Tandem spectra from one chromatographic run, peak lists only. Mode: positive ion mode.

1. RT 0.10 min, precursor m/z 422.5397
M/Z | Relative
112.9924 | 15
131.0031 | 32
149.0134 | 100
162.9770 | 16
167.0237 | 36
180.9909 | 68
247.0861 | 18

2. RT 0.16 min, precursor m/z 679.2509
M/Z | Relative
337.1047 | 57
338.1058 | 11
365.1358 | 100
366.1397 | 24

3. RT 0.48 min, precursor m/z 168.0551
M/Z | Relative
79.0553 | 10
84.9601 | 10
91.0563 | 13
93.0689 | 9
95.0487 | 8
103.0552 | 90
104.0574 | 12
105.0438 | 14
112.9912 | 7
118.0651 | 5
120.0812 | 100
121.0853 | 13
131.0022 | 6

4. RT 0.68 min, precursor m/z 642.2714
M/Z | Relative
149.0602 | 19
164.1081 | 7
194.1214 | 7
196.1322 | 10
205.0813 | 8
229.1177 | 8
279.1360 | 11
283.0954 | 11
307.1306 | 9
319.1291 | 9
327.1559 | 6
378.1667 | 6
396.1779 | 100
397.1786 | 22
408.1773 | 32
409.1787 | 10
426.1894 | 31
427.1895 | 8
444.1985 | 10
462.2082 | 19
463.2088 | 7
624.2575 | 7

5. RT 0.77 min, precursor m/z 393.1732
M/Z | Relative
84.0819 | 5
91.0542 | 3
120.0812 | 2
129.1031 | 5
130.0668 | 4
130.0871 | 6
130.1074 | 2
147.0916 | 2
147.1143 | 2
149.0130 | 2
149.0614 | 2
175.0861 | 12
203.0814 | 11
233.0780 | 2
245.0931 | 15
391.1601 | 3
391.1999 | 3
393.1731 | 100

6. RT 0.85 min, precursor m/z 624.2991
M/Z | Relative
477.9896 | 4
540.0068 | 10
558.0172 | 3
622.0300 | 100

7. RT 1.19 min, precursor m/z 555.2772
M/Z | Relative
150.0921 | 12
164.1064 | 6
182.1182 | 14
184.0971 | 5
210.1126 | 7
216.1247 | 10
229.1535 | 8
230.1394 | 12
231.1711 | 9
307.1662 | 33
308.1694 | 5
309.1815 | 100
310.1851 | 20
337.1728 | 6
339.1940 | 19
355.1884 | 16
357.2030 | 16
373.1978 | 11
375.2090 | 11
392.1922 | 9
517.2390 | 10
519.2529 | 5

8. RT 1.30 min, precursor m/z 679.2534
M/Z | Relative
337.1054 | 57
338.1097 | 14
365.1375 | 100
366.1404 | 18
367.1428 | 3

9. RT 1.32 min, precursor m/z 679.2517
M/Z | Relative
337.1052 | 51
338.1092 | 12
365.1369 | 100
366.1404 | 20
367.1432 | 3

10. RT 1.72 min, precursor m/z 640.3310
M/Z | Relative
164.1064 | 12
194.1180 | 15
196.1338 | 28
199.1832 | 14
212.1301 | 9
227.1765 | 10
230.1397 | 19
277.1929 | 64
278.1967 | 8
279.2077 | 9
281.1512 | 12
305.1877 | 31
307.2040 | 16
325.2132 | 13
335.1983 | 17
392.1942 | 17
394.2360 | 100
395.2362 | 21
406.2329 | 21
424.2466 | 53
425.2498 | 16
460.2676 | 15

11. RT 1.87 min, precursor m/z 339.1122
M/Z | Relative
105.0340 | 25
131.0019 | 12
149.0116 | 14
151.0074 | 11
163.0761 | 19
167.0249 | 9
169.0217 | 6
235.0436 | 5
263.0051 | 6
337.1058 | 100
339.1158 | 6

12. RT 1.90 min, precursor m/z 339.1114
M/Z | Relative
105.0333 | 31
131.0011 | 5
149.0129 | 10
149.0615 | 5
151.0110 | 11
163.0767 | 22
167.0226 | 13
169.0193 | 11
177.0077 | 6
217.0389 | 14
235.0479 | 13
263.0073 | 4
337.1079 | 100
339.1139 | 12

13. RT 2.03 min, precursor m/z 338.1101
M/Z | Relative
105.0326 | 28
131.0024 | 37
149.0125 | 64
151.0106 | 28
167.0237 | 46
169.0203 | 50
217.0417 | 71
235.0549 | 36
338.1079 | 100

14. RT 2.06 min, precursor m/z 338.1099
M/Z | Relative
105.0368 | 23
131.0017 | 23
149.0131 | 49
151.0093 | 35
169.0208 | 63
173.0134 | 40
219.0121 | 20
235.0513 | 31
263.0053 | 40
338.1125 | 100

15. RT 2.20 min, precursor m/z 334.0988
M/Z | Relative
105.0346 | 31
149.0609 | 100
150.0645 | 11

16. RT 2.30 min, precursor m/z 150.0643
M/Z | Relative
77.0390 | 16
95.0506 | 31
105.0368 | 100
106.0374 | 7

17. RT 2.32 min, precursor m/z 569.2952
M/Z | Relative
164.1076 | 12
196.1349 | 14
210.1142 | 5
217.1219 | 3
230.1394 | 5
245.1877 | 9
277.1929 | 9
323.1989 | 100
324.2026 | 20
325.2042 | 3
353.2099 | 12
354.2138 | 4
371.2214 | 12
389.2312 | 8
533.2736 | 5
551.2876 | 3

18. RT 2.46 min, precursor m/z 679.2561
M/Z | Relative
337.1072 | 51
338.1069 | 7
365.1388 | 100
366.1425 | 20

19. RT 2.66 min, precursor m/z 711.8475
M/Z | Relative
129.1033 | 17
182.1196 | 14
199.1102 | 14
227.1045 | 18
279.1371 | 11
302.1379 | 80
303.1399 | 13
307.1322 | 13
436.1770 | 15
466.1832 | 12
500.2402 | 15
588.7983 | 100
589.2995 | 65
589.8036 | 25
594.8003 | 10
603.8035 | 46
604.3044 | 36
604.8081 | 13
612.8107 | 17
613.3121 | 11
621.8162 | 23
622.3171 | 11

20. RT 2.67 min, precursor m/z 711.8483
M/Z | Relative
129.1035 | 16
182.1192 | 13
205.0829 | 16
216.1223 | 13
227.1041 | 21
279.1353 | 13
302.1364 | 85
303.1401 | 19
307.1296 | 21
309.1507 | 12
337.1442 | 15
436.1748 | 22
500.2416 | 19
588.7993 | 100
589.3009 | 67
589.8023 | 25
603.8011 | 56
604.3055 | 32
604.8040 | 13
612.8046 | 14
621.8204 | 14
622.3179 | 12

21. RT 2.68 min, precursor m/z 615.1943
M/Z | Relative
116.0720 | 4
129.1030 | 3
199.1105 | 4
301.0750 | 12
337.1078 | 100
338.1101 | 15
495.7647 | 6

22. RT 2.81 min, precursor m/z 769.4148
M/Z | Relative
196.1344 | 24
219.1351 | 26
227.1765 | 19
277.1937 | 50
305.1888 | 65
306.1942 | 14
307.2045 | 59
317.1882 | 35
335.1992 | 84
336.2015 | 21
343.2242 | 17
353.2119 | 20
392.1965 | 15
404.2586 | 37
416.2557 | 24
434.2695 | 36
523.3171 | 89
524.3201 | 31
535.3178 | 30
553.3310 | 100
554.3314 | 38
769.4103 | 15

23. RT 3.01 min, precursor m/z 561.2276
M/Z | Relative
213.0459 | 12
231.0569 | 41
249.0676 | 95
250.0710 | 8
337.1082 | 16
387.1369 | 100
388.1418 | 15
389.1456 | 4
405.1480 | 5

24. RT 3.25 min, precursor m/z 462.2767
M/Z | Relative
77.0072 | 17
95.0176 | 18
103.0220 | 6
121.0327 | 8
145.0697 | 38
146.0721 | 5
147.0490 | 100
148.0502 | 10
165.0602 | 7
189.0966 | 16
191.0743 | 14
235.1033 | 3
409.2286 | 3

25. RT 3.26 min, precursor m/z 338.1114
M/Z | Relative
131.0025 | 36
149.0114 | 67
167.0715 | 25
178.0896 | 26
243.0915 | 25
247.0937 | 25
338.1117 | 100

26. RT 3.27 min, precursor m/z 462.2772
M/Z | Relative
77.0067 | 16
95.0175 | 14
121.0336 | 11
139.0428 | 6
145.0694 | 33
146.0716 | 5
147.0490 | 100
149.0479 | 5
151.0380 | 6
153.0541 | 6
165.0602 | 9
181.0520 | 26
189.0943 | 15
191.0746 | 16
235.0956 | 6
247.0840 | 6
247.1318 | 6
251.1294 | 6
275.1288 | 6
293.1427 | 8
303.0544 | 14
303.0885 | 10

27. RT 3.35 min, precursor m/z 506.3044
M/Z | Relative
77.0075 | 15
95.0176 | 16
103.0230 | 6
121.0333 | 11
145.0694 | 33
146.0725 | 4
147.0489 | 100
148.0513 | 9
149.0459 | 4
165.0598 | 6
181.0523 | 6
189.0954 | 12
191.0761 | 20
267.1584 | 5

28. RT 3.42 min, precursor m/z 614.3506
M/Z | Relative
149.0593 | 3
170.0629 | 6
181.0509 | 8
245.0734 | 6
263.0833 | 17
267.1620 | 4
285.1369 | 11
301.0990 | 18
302.1013 | 3
305.1411 | 8
319.1094 | 58
320.1138 | 9
330.2046 | 3
337.1078 | 9
349.1666 | 8
351.1465 | 6
351.1832 | 6
352.1872 | 3
353.1988 | 6
367.2122 | 3
369.2306 | 4
614.3517 | 100

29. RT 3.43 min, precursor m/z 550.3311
M/Z | Relative
77.0080 | 9
95.0177 | 13
103.0229 | 5
121.0335 | 8
145.0698 | 37
146.0717 | 4
147.0492 | 100
148.0501 | 9
149.0479 | 4
165.0605 | 8
181.0512 | 5
189.0970 | 17
191.0765 | 20
235.1020 | 6
285.1340 | 100
286.1376 | 20
287.1128 | 4
291.1270 | 4
337.1076 | 15
338.1142 | 4
497.2838 | 5
547.2200 | 5

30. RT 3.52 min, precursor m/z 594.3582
M/Z | Relative
77.0075 | 9
95.0178 | 9
121.0336 | 8
145.0692 | 39
147.0492 | 100
148.0509 | 14
151.0406 | 4
165.0600 | 9
167.0721 | 4
173.0646 | 4
181.0534 | 4
189.0967 | 19
191.0747 | 29
192.0781 | 6
205.0892 | 8
233.1247 | 4
235.1012 | 11
279.1261 | 4
337.1086 | 5
541.3047 | 5
591.2098 | 15
592.2161 | 6

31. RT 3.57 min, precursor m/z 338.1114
M/Z | Relative
95.0504 | 25
95.0887 | 29
105.0345 | 38
163.0767 | 26
197.0146 | 29
245.0731 | 22
267.1591 | 27
336.1834 | 25
338.1136 | 100

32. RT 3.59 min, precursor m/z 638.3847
M/Z | Relative
77.0066 | 9
95.0179 | 7
103.0226 | 4
121.0335 | 7
133.0894 | 4
145.0696 | 24
147.0487 | 100
148.0504 | 13
149.0480 | 6
165.0608 | 10
189.0964 | 15
191.0749 | 30
192.0767 | 4
233.1206 | 3
235.1018 | 6
321.1698 | 8
323.1519 | 8
325.1683 | 3
337.1084 | 14
585.3423 | 3

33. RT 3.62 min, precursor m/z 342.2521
M/Z | Relative
87.0817 | 14
89.0618 | 90
95.0510 | 4
105.0350 | 100
106.0381 | 7
110.0739 | 8
131.1089 | 21
133.0629 | 4
133.0877 | 31
134.0903 | 4
140.0512 | 4
144.0814 | 4
151.0771 | 4
163.0773 | 98
164.0806 | 12
170.0585 | 5
175.1353 | 8
177.1164 | 9
181.0529 | 23
215.0220 | 5
283.1790 | 5
325.2255 | 7

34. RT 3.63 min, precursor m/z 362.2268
M/Z | Relative
105.0353 | 65
106.0389 | 6
121.1029 | 4
133.0880 | 9
163.0775 | 100
164.0780 | 12
233.0840 | 4
239.0977 | 4
251.0960 | 5
257.1113 | 4

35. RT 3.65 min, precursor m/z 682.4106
M/Z | Relative
77.0067 | 5
95.0172 | 4
121.0337 | 8
145.0700 | 30
146.0723 | 4
147.0492 | 100
148.0502 | 11
165.0576 | 6
181.0504 | 6
189.0960 | 13
191.0759 | 29
235.1023 | 11
279.1303 | 4
337.1086 | 57
338.1119 | 14
365.0854 | 5
365.1397 | 90
366.1429 | 29
367.1467 | 7
367.2081 | 6
629.3688 | 5
682.4086 | 3

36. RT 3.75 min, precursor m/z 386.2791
M/Z | Relative
87.0814 | 16
89.0615 | 100
90.0640 | 4
105.0346 | 11
117.0905 | 5
131.1089 | 19
133.0876 | 37
134.0898 | 3
149.0606 | 4
151.0771 | 3
175.1373 | 4
177.1141 | 15
179.0047 | 9
181.0506 | 21
197.0153 | 6
215.0253 | 19
239.1532 | 3
247.0870 | 6
267.0573 | 7
285.0712 | 10

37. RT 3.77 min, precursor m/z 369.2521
M/Z | Relative
77.0030 | 5
89.0612 | 14
121.0331 | 7
123.0460 | 5
125.0628 | 5
133.0872 | 7
135.0828 | 5
145.0692 | 6
147.0510 | 12
149.0616 | 10
181.0542 | 5
194.1180 | 9
211.0672 | 4
212.1331 | 10
215.0235 | 4
224.1786 | 20
229.0773 | 7
240.1263 | 5
247.0886 | 6
252.1750 | 7
349.2013 | 18
367.2139 | 100

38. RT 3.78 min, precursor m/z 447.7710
M/Z | Relative
73.0322 | 10
89.0617 | 100
105.0336 | 12
121.0315 | 13
124.0809 | 10
133.0868 | 84
144.0787 | 19
155.1014 | 16
166.0901 | 10
177.1139 | 36
196.0881 | 15
207.0577 | 10
229.0763 | 10
233.0732 | 15
240.1153 | 10
247.0896 | 15
251.0815 | 20
277.1001 | 13
301.1041 | 11
306.1533 | 10
321.1200 | 11
425.2321 | 18

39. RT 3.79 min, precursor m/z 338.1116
M/Z | Relative
130.0673 | 17
144.0842 | 19
149.0993 | 24
151.0099 | 18
167.0227 | 21
169.0210 | 27
207.1508 | 34
215.0325 | 26
231.1025 | 19
247.0884 | 31
253.0569 | 32
271.0674 | 35
273.0815 | 19
281.0510 | 23
299.0603 | 52
301.0984 | 18
317.0688 | 18
319.1928 | 22
321.1705 | 20
321.2187 | 57
336.2233 | 29
338.1110 | 100

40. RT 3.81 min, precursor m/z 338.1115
M/Z | Relative
107.0524 | 22
111.0822 | 24
130.0705 | 24
131.0038 | 44
132.0852 | 23
149.0151 | 39
151.0394 | 38
177.0066 | 27
181.0544 | 60
215.0241 | 33
221.0836 | 25
239.0992 | 24
247.0854 | 38
271.0675 | 56
281.0510 | 25
283.0918 | 35
299.0667 | 50
301.0944 | 31
317.0641 | 39
319.1811 | 23
336.1933 | 49
338.1101 | 100

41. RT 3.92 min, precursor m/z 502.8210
M/Z | Relative
73.0308 | 17
80.0567 | 7
89.0617 | 91
90.0629 | 5
102.0682 | 9
124.0848 | 14
133.0877 | 100
146.0962 | 9
153.0924 | 6
155.1021 | 9
175.0983 | 7
175.1366 | 5
177.1125 | 29
181.0477 | 6
221.1418 | 13
277.1052 | 8
457.3087 | 6
501.2693 | 12

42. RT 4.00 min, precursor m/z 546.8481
M/Z | Relative
80.0563 | 4
89.0614 | 28
102.0706 | 6
133.0879 | 48
144.0796 | 6
155.1008 | 5
166.0939 | 3
175.1359 | 3
177.1140 | 21
181.0510 | 5
221.1415 | 4
233.0806 | 12
277.0986 | 4
337.1090 | 100
338.1128 | 18
545.2897 | 6

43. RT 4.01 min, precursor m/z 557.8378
M/Z | Relative
89.0608 | 79
102.0688 | 12
124.0832 | 12
131.0707 | 10
133.0869 | 100
134.0907 | 11
144.0788 | 35
151.0398 | 16
155.1019 | 7
166.0921 | 27
177.1139 | 72
181.0492 | 7
188.1075 | 15
221.1400 | 17
259.0888 | 47
277.0984 | 74
283.1824 | 8
303.1291 | 7
391.0883 | 10
433.1577 | 8
555.1966 | 23
555.2556 | 7

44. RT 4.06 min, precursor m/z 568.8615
M/Z | Relative
89.0608 | 4
133.0871 | 6
156.0829 | 20
177.1130 | 3
183.0941 | 3
342.1873 | 3
384.1954 | 10
385.1981 | 3
567.3409 | 100

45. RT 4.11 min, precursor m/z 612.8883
M/Z | Relative
80.0564 | 8
87.0468 | 13
89.0613 | 65
102.0690 | 12
111.0759 | 4
124.0824 | 15
131.0710 | 8
133.0882 | 100
134.0907 | 4
144.0786 | 15
146.0963 | 13
155.1030 | 7
166.0924 | 12
168.1103 | 4
175.0979 | 4
177.1148 | 56
178.1173 | 6
181.0508 | 4
199.1290 | 4
221.1411 | 13
337.1077 | 6
611.3328 | 14

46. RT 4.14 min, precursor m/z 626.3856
M/Z | Relative
89.0613 | 12
102.0702 | 5
124.0812 | 3
133.0878 | 19
155.1013 | 3
177.1138 | 7
541.0151 | 7
622.0373 | 3
623.0389 | 100
624.0396 | 23

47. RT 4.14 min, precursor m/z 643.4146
M/Z | Relative
87.0467 | 8
89.0610 | 43
90.0655 | 5
102.0694 | 13
124.0831 | 9
131.0720 | 4
133.0876 | 100
134.0915 | 8
144.0789 | 23
146.0955 | 7
149.0616 | 12
155.1006 | 10
166.0930 | 16
175.0962 | 7
177.1137 | 60
178.1174 | 6
188.1053 | 10
210.1183 | 5
221.1410 | 15
232.1323 | 5
265.1686 | 5
337.1073 | 5

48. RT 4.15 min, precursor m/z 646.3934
M/Z | Relative
87.0468 | 8
89.0615 | 41
102.0690 | 6
124.0827 | 8
133.0874 | 54
134.0906 | 5
144.0798 | 15
146.0953 | 3
149.0609 | 16
155.1021 | 5
166.0928 | 11
175.0991 | 4
177.1142 | 33
188.1068 | 8
210.1188 | 3
221.1425 | 7
232.1330 | 4
265.1703 | 3
337.1078 | 100
338.1128 | 4
365.1381 | 3

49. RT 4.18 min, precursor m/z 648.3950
M/Z | Relative
89.0616 | 9
124.0828 | 4
133.0875 | 14
177.1145 | 6
337.1085 | 100
338.1102 | 11

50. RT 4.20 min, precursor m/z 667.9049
M/Z | Relative
87.0464 | 11
89.0618 | 58
102.0690 | 30
111.0742 | 6
124.0820 | 15
131.0722 | 7
133.0877 | 100
134.0909 | 6
144.0791 | 9
146.0952 | 7
155.1014 | 11
166.0913 | 7
168.1121 | 5
175.1003 | 5
177.1146 | 48
221.1387 | 6
265.1664 | 4
337.1078 | 8
351.1873 | 6
351.2153 | 12
352.2254 | 5
622.0366 | 20

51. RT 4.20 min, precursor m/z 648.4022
M/Z | Relative
89.0618 | 18
131.1083 | 12
133.0876 | 22
149.0608 | 5
175.1356 | 6
177.1138 | 11
337.1082 | 100
338.1103 | 15
394.1805 | 3
633.4108 | 5

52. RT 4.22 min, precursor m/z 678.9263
M/Z | Relative
89.0607 | 9
133.0868 | 16
177.1134 | 11
337.1073 | 54
338.1124 | 8
351.2156 | 3
363.1805 | 4
365.1390 | 100
365.1954 | 6
366.1437 | 21

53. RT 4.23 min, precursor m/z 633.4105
M/Z | Relative
87.0465 | 13
89.0612 | 86
131.0724 | 19
131.1069 | 15
133.0874 | 100
144.0798 | 39
161.1193 | 14
166.0909 | 32
175.1138 | 15
177.1138 | 63
181.0465 | 13
188.1063 | 13
221.1388 | 13
315.1412 | 13
320.1185 | 14
321.1681 | 24
337.1053 | 54
365.1383 | 12
365.1918 | 17
630.3591 | 33
630.8590 | 33
631.3443 | 14

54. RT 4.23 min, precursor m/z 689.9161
M/Z | Relative
73.0316 | 8
80.0565 | 8
87.0432 | 5
89.0615 | 52
102.0693 | 22
124.0825 | 14
131.0700 | 6
133.0869 | 100
142.0946 | 4
144.0784 | 7
146.0957 | 9
155.1024 | 9
177.1134 | 41
188.1018 | 6
221.1401 | 13
334.1027 | 6
337.1090 | 6
349.2033 | 5
365.1400 | 7
375.1751 | 5
377.1678 | 5
379.2105 | 5

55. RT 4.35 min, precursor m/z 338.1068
M/Z | Relative
93.0686 | 20
95.0506 | 12
105.0728 | 10
131.0012 | 17
149.0121 | 21
151.0067 | 22
163.0773 | 10
169.0172 | 19
215.0215 | 13
263.0025 | 13
335.1816 | 51
336.1849 | 100
338.1075 | 56

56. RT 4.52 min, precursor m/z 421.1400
M/Z | Relative
81.0704 | 1
105.0330 | 3
105.0691 | 1
107.0837 | 2
109.0998 | 2
130.9983 | 2
149.0114 | 2
149.0542 | 2
162.9761 | 2
167.0210 | 2
180.9879 | 2
184.1649 | 4
204.0390 | 2
229.0694 | 2
229.1410 | 1
305.0937 | 2
333.0913 | 2
335.1789 | 2
351.1472 | 1
419.2336 | 13
419.2881 | 1
421.1398 | 100

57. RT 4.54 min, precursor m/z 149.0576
M/Z | Relative
77.0390 | 12
95.0478 | 29
105.0086 | 4
105.0330 | 100
106.0354 | 6
149.0582 | 16

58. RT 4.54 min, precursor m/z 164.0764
M/Z | Relative
77.0385 | 14
95.0478 | 34
105.0344 | 100
106.0373 | 5

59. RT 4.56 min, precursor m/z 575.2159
M/Z | Relative
261.1052 | 47
262.1070 | 6
337.0995 | 100
338.1028 | 21

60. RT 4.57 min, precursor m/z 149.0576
M/Z | Relative
77.0390 | 29
78.0405 | 4
95.0488 | 29
105.0347 | 100
106.0358 | 12
149.0555 | 16

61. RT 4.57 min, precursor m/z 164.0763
M/Z | Relative
77.0381 | 20
84.9601 | 4
95.0490 | 39
105.0341 | 100
106.0394 | 6

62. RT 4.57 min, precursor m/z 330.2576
M/Z | Relative
105.0325 | 25
109.0998 | 5
149.0574 | 100
150.0610 | 7
152.1050 | 5
153.0892 | 6
168.1372 | 3
170.1149 | 16
188.1261 | 5
209.0549 | 9

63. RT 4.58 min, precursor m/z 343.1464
M/Z | Relative
79.0533 | 3
95.0486 | 3
95.0842 | 3
99.0448 | 5
105.0119 | 4
105.0324 | 97
106.0337 | 5
107.0443 | 4
109.0621 | 5
119.0850 | 4
121.0999 | 3
137.0946 | 6
151.1086 | 4
161.0943 | 4
163.0733 | 100
163.1112 | 5
164.0752 | 7
167.1052 | 4
193.1202 | 3
205.1186 | 12
223.1315 | 10
291.1944 | 3

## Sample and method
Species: Homo sapiens
Acquired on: maXis
Preparation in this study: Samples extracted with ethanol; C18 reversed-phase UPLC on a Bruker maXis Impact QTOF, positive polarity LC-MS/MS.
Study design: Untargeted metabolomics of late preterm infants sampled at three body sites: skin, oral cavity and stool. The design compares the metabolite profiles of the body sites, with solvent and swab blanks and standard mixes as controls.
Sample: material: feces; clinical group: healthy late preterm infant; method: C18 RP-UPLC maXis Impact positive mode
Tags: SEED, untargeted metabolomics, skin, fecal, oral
